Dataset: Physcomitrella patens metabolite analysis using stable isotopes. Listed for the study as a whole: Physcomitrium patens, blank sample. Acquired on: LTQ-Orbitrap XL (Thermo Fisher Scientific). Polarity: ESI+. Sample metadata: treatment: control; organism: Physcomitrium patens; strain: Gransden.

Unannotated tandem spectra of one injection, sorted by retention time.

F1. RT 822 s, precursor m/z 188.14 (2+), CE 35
Ion m/z;Intensity
170.06;100
107.01;93
155.16;74
302.20;64
210.16;63
178.22;41
232.19;40
316.24;37
126.09;31
59.05;26
317.30;25
58.01;23
179.65;16
217.25;15
155.86;13
86.08;13
60.06;12
141.15;12
303.27;11
171.04;10
108.13;9
233.25;9
218.21;8
318.31;8
158.78;7
211.13;7
304.19;7
72.08;4

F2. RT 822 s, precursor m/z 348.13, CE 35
Ion m/z;Intensity
169.03;100
151.04;21
123.15;13
180.02;11
185.93;9
330.62;8

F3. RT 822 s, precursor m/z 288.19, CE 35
Ion m/z;Intensity
114.07;100
271.13;4

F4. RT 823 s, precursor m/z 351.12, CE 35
Ion m/z;Intensity
222.01;100
204.09;27
333.19;18
122.00;13
251.01;8
205.12;6
332.27;5
334.16;4

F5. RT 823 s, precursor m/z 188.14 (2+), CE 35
Ion m/z;Intensity
170.09;100
107.06;84
155.26;79
210.23;69
302.27;61
232.16;42
316.25;35
126.14;32
86.01;31
317.22;27
59.08;23
178.09;22
58.01;22
303.26;19
217.19;18
141.14;15
318.35;11
178.92;11
171.05;11
179.60;10
60.10;10
211.19;9
158.83;9
304.28;7
108.20;7
72.16;5
218.22;5
274.22;5

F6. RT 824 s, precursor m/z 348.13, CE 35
Ion m/z;Intensity
168.98;100
151.01;21
123.13;16
180.13;11
330.77;9
185.97;8

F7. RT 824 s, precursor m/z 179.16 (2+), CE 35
Ion m/z;Intensity
170.75;100
269.24;12
286.33;11
149.66;8

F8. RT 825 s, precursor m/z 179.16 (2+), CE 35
Ion m/z;Intensity
170.73;100
269.16;13
149.73;12
286.23;11

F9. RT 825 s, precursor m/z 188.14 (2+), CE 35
Ion m/z;Intensity
107.04;100
210.14;79
170.03;76
302.22;60
232.23;45
126.09;34
316.21;30
317.23;27
59.13;25
58.17;21
217.22;18
303.23;13
155.75;13
178.77;13
60.05;11
318.26;10
211.16;9
179.76;9
158.35;8
304.30;8
108.10;7
274.27;6
218.21;6
233.16;5
141.78;5
315.16;4
234.25;4
155.05;4

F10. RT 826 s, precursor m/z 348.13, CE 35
Ion m/z;Intensity
169.00;100
151.13;20
123.08;13
180.07;10
330.27;9
185.97;8
330.93;5

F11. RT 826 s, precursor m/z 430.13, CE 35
Ion m/z;Intensity
182.09;100
412.13;45
165.06;26
394.11;18
384.24;13
224.15;11
136.06;10
344.16;7
368.19;7
350.11;6
147.01;5
272.09;5
166.13;4

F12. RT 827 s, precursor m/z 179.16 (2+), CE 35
Ion m/z;Intensity
170.76;100
269.17;14
149.71;11
286.24;10
270.24;3

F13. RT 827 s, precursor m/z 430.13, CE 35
Ion m/z;Intensity
182.05;100
412.11;39
165.07;24
394.12;17
384.24;16
224.10;11
136.09;10
368.20;7
350.12;6
344.10;6
272.10;5
147.04;5
166.08;4

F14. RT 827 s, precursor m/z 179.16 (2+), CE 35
Ion m/z;Intensity
170.80;100
269.17;10
286.27;9
149.75;9

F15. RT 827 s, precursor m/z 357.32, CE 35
Ion m/z;Intensity
298.24;100
241.22;79
269.18;54
114.11;21
209.90;12
182.19;8
281.36;7
212.30;6
211.26;4
228.31;4
227.16;3
280.47;3

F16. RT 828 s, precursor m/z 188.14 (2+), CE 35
Ion m/z;Intensity
107.09;100
170.09;90
302.22;76
210.16;64
316.23;51
232.23;44
288.32;39
58.01;37
59.03;35
126.05;34
317.26;31
217.20;22
303.30;16
60.06;16
179.56;15
155.52;13
142.09;13
211.18;11
318.23;9
218.28;9
158.55;8
178.67;8
108.14;8
304.27;7
289.23;7
112.23;6
72.06;5
233.26;5

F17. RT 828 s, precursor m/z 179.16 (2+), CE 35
Ion m/z;Intensity
170.76;100
269.15;14
286.30;11
149.74;11

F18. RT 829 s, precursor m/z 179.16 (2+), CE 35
Ion m/z;Intensity
170.79;100
269.17;11
286.29;10
149.60;7

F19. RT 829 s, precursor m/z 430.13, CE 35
Ion m/z;Intensity
182.08;100
412.12;48
165.06;25
394.13;19
384.15;14
224.10;11
136.15;9
344.18;8
368.20;7
268.21;7
147.05;5
272.06;5
350.20;5
267.19;5
386.13;4
166.14;4

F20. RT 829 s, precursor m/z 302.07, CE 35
Ion m/z;Intensity
122.04;100
181.04;12

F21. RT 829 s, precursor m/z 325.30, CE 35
Ion m/z;Intensity
266.18;100
210.19;29
238.40;9

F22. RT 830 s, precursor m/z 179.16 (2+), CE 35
Ion m/z;Intensity
170.74;100
269.22;11
286.22;11
149.75;10

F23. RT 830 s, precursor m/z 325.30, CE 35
Ion m/z;Intensity
266.25;100
210.18;30
238.26;8

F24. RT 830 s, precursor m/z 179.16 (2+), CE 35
Ion m/z;Intensity
170.78;100
269.18;11
286.32;11
149.73;10

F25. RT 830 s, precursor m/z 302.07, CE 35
Ion m/z;Intensity
121.98;100
181.09;12

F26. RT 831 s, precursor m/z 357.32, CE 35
Ion m/z;Intensity
298.27;100
241.26;90
269.18;59
114.16;24
182.11;8
210.16;7
281.27;6
212.23;5
211.16;5
227.13;4
228.23;3
280.19;3
209.37;3
339.17;3

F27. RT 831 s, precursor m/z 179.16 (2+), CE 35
Ion m/z;Intensity
170.77;100
269.19;13
286.24;11
149.74;9

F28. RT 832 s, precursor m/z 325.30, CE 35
Ion m/z;Intensity
266.23;100
210.22;30
238.27;9

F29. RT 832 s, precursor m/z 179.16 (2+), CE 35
Ion m/z;Intensity
170.74;100
286.27;11
269.17;11
149.74;9

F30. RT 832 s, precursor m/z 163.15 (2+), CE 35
Ion m/z;Intensity
252.22;100
224.22;85
59.03;66
266.28;39
58.12;36
60.10;25
267.22;21
182.17;16
253.31;15
225.31;13
211.21;9
133.73;7
268.26;6
112.56;5
254.26;3
